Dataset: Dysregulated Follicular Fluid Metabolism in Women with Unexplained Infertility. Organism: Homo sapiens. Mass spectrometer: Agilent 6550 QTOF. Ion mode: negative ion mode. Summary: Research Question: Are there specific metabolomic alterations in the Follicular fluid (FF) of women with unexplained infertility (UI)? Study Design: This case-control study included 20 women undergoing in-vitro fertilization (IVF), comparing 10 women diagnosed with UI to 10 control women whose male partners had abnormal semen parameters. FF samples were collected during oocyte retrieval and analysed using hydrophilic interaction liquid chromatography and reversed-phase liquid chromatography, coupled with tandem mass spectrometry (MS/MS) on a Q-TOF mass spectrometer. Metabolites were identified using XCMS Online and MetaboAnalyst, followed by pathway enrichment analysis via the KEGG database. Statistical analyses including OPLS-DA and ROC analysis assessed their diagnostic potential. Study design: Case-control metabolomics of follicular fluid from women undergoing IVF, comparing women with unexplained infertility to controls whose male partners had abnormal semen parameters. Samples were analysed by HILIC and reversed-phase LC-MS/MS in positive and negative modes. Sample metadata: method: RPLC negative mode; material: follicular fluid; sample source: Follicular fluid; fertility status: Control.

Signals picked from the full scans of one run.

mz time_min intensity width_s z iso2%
571.492 10.83 8.7e4 18 1 34
763.541 10.83 2.3e4 23 - -
722.507 10.83 2.2e4 23 - -
764.524 10.83 1.2e4 23 - -
714.501 10.83 9.9e3 18 1 -
698.504 10.83 6.9e3 18 1 -
537.479 10.83 4.6e3 18 - -
749.528 10.90 2.3e4 19 - -
790.512 10.90 1.1e4 18 - -
771.516 10.90 6.4e3 23 1 -
814.509 10.90 4.2e3 23 1 -
716.515 10.90 4.0e3 23 - -
816.526 10.99 1.4e5 24 1 81
599.523 10.99 8.6e4 19 1 33
745.513 10.99 5.5e4 19 1 -
742.532 10.99 4.2e4 24 1 22
766.529 10.99 2.6e4 28 1 48
840.524 10.99 2.5e4 30 1 -
750.534 10.99 2.3e4 24 1 24
721.510 10.99 1.0e4 14 - -
726.533 10.99 7.1e3 20 - -
774.533 10.99 5.0e3 28 - -
852.485 10.99 4.9e3 34 - -
727.522 10.99 3.4e3 20 - -
851.490 10.99 3.0e3 30 - -
719.501 10.99 2.8e3 19 - -
792.527 11.07 3.9e5 30 1 49
802.552 11.07 5.6e4 30 1 31
842.533 11.07 2.4e4 26 1 -
826.552 11.07 1.6e4 30 1 -
627.551 11.07 1.6e4 26 1 37
729.515 11.07 1.1e4 26 1 65
776.534 11.07 6.9e3 30 1 -
800.529 11.07 5.6e3 30 1 -
850.555 11.07 3.6e3 30 1 92
717.505 11.07 3.4e3 28 - -
775.550 11.07 3.1e3 30 - -
673.489 11.07 3.0e3 21 - -
857.511 11.14 2.4e4 26 1 -
833.512 11.14 2.3e4 26 1 -
835.527 11.14 1.6e4 25 1 -
828.563 11.14 1.4e4 30 1 -
859.522 11.14 1.3e4 25 1 -
682.581 11.14 1.1e4 21 - -
883.525 11.14 6.8e3 25 1 -
778.542 11.14 6.6e3 20 - -
844.554 11.23 4.5e4 28 1 -
684.596 11.23 1.3e4 19 1 -
885.544 11.33 1.9e5 23 1 23
820.554 11.33 1.3e5 31 1 38
861.542 11.33 3.7e4 28 1 -
830.578 11.33 1.7e4 27 1 28
770.558 11.33 8.2e3 31 1 21
854.573 11.33 5.8e3 31 1 -
868.553 11.33 5.2e3 27 1 -
843.611 11.33 2.8e3 33 - -
846.565 11.41 2.9e4 33 - -
846.633 11.41 1.3e4 37 - -
870.564 11.41 5.2e3 29 - -
856.591 11.41 3.7e3 29 - -
911.550 11.41 2.6e3 29 1 -
834.701 11.46 6.6e3 13 - -
872.577 11.46 3.4e3 17 1 45
833.614 11.53 6.1e3 27 1 -
847.636 11.59 4.2e4 39 1 -
797.645 11.59 3.6e3 38 1 -
788.941 11.62 2.9e3 51 - -
944.807 11.68 2.9e3 12 1 -
946.823 11.73 3.6e3 16 1 -
230.985 11.76 2.9e3 45 - -
362.997 11.76 2.6e3 29 - -
905.591 11.78 3.5e3 66 1 -
837.635 11.78 3.0e3 30 - -
286.990 11.78 2.6e3 45 - -
298.993 11.82 3.2e3 40 - -
835.634 11.85 6.4e3 41 - -
304.989 11.85 3.4e3 40 - -
938.930 11.85 2.9e3 43 - -
838.937 11.89 3.1e3 46 - -
988.926 11.89 2.5e3 55 - -
849.645 11.90 2.5e4 48 1 28
376.995 11.90 3.1e3 29 - -
888.933 11.90 3.1e3 54 - -
450.997 11.90 3.0e3 52 - -
394.993 11.90 2.9e3 59 - -
292.984 11.90 2.8e3 60 - -
332.995 11.96 2.9e3 16 - -
404.994 11.98 2.8e3 62 - -
298.999 12.00 3.6e3 17 - -
623.008 12.03 3.0e3 16 - -
506.996 12.03 2.6e3 46 - -
907.601 12.09 4.0e3 69 - -
185.873 12.30 3.1e3 52 - -
362.995 12.36 3.1e3 34 - -
627.554 12.37 3.9e3 260 - -
442.995 12.37 3.2e3 48 - -
544.839 12.39 3.5e3 149 - -
602.523 12.39 2.6e3 260 - -
542.842 12.42 4.0e3 117 - -
821.621 12.42 3.3e3 55 - -
540.843 12.42 2.9e3 65 - -
571.493 12.46 2.1e4 259 1 35
599.524 12.46 1.9e4 259 1 -
792.525 12.46 8.5e3 117 - -
508.881 12.46 2.6e3 154 - -
530.996 12.49 3.3e3 66 - -
193.084 12.54 3.2e3 99 - -
601.522 12.57 7.1e3 259 - -
816.525 12.57 3.4e3 122 1 -
284.993 12.59 4.3e3 303 - -
818.534 12.59 3.2e3 125 1 -
412.997 12.63 4.7e3 299 - -
244.983 12.63 4.3e3 50 - -
793.529 12.63 4.3e3 114 - -
452.997 12.63 4.2e3 301 - -
821.559 12.63 3.2e3 66 - -
234.995 12.63 2.8e3 135 - -
377.081 12.68 5.5e3 262 - -
248.992 12.68 5.3e3 296 - -
396.995 12.68 5.0e3 305 - -
510.999 12.68 4.3e3 307 - -
525.000 12.68 4.1e3 299 - -
663.007 12.68 3.6e3 136 - -
599.004 12.68 3.6e3 317 - -
593.004 12.68 3.6e3 294 - -
288.996 12.68 3.2e3 121 - -
809.014 12.68 2.8e3 308 - -
304.987 12.73 6.7e3 271 - -
262.992 12.73 4.2e3 173 - -
498.999 12.73 3.9e3 316 - -
603.004 12.73 3.7e3 307 - -
709.011 12.73 3.3e3 305 - -
635.007 12.73 3.3e3 268 - -
152.995 12.73 3.2e3 270 - -
801.014 12.73 2.8e3 301 - -
813.013 12.73 2.6e3 313 - -
418.997 12.77 5.4e3 298 - -
378.993 12.77 5.2e3 299 - -
346.994 12.77 4.6e3 302 - -
440.995 12.77 4.5e3 302 - -
246.995 12.77 4.5e3 308 - -
420.999 12.77 4.2e3 301 - -
262.991 12.77 4.2e3 54 - -
605.003 12.77 3.9e3 309 - -
260.993 12.77 3.7e3 269 - -
591.004 12.77 3.6e3 314 - -
699.009 12.77 3.6e3 297 - -
657.006 12.77 3.4e3 314 - -
719.009 12.77 3.2e3 299 - -
182.987 12.77 3.2e3 57 - -
354.993 12.79 5.4e3 271 - -
338.996 12.79 4.8e3 256 - -
350.995 12.79 4.7e3 298 - -
454.998 12.79 4.5e3 299 - -
414.996 12.79 4.3e3 294 - -
446.998 12.79 4.3e3 299 - -
555.002 12.79 4.2e3 298 - -
530.998 12.79 4.1e3 266 - -
460.998 12.79 4.0e3 296 - -
589.004 12.79 4.0e3 299 - -
551.003 12.79 3.9e3 305 - -
553.003 12.79 3.6e3 293 - -
577.005 12.79 3.5e3 314 - -
256.990 12.79 3.4e3 261 - -
771.012 12.79 2.9e3 314 - -
372.996 12.82 5.5e3 269 - -
382.997 12.82 4.6e3 302 - -
404.997 12.82 4.6e3 286 - -
326.994 12.82 4.4e3 78 - -
506.999 12.82 4.1e3 284 - -
601.006 12.82 3.8e3 307 - -
623.005 12.82 3.7e3 305 - -
643.007 12.82 3.6e3 313 - -
535.001 12.82 3.6e3 278 - -
685.010 12.82 3.4e3 299 - -
196.990 12.82 3.2e3 62 - -
713.009 12.82 3.1e3 307 - -
731.007 12.82 3.0e3 315 - -
767.014 12.82 2.7e3 76 - -
807.013 12.82 2.7e3 182 - -
330.990 12.86 4.9e3 301 - -
352.991 12.86 4.7e3 299 - -
488.998 12.86 4.4e3 299 - -
296.994 12.86 4.4e3 304 - -
424.996 12.86 4.4e3 298 - -
442.997 12.86 4.2e3 261 - -
456.998 12.86 4.1e3 164 - -
583.006 12.86 3.9e3 302 - -
559.004 12.86 3.7e3 307 - -
633.008 12.86 3.5e3 314 - -
653.008 12.86 3.3e3 304 - -
208.983 12.86 3.1e3 75 - -
677.008 12.86 3.1e3 321 - -
755.011 12.86 3.1e3 305 - -
773.012 12.86 2.8e3 311 - -
785.015 12.86 2.5e3 307 - -
490.997 12.91 4.4e3 299 - -
270.987 12.91 4.2e3 117 - -
154.991 12.91 4.0e3 269 - -
209.000 12.91 2.6e3 46 - -
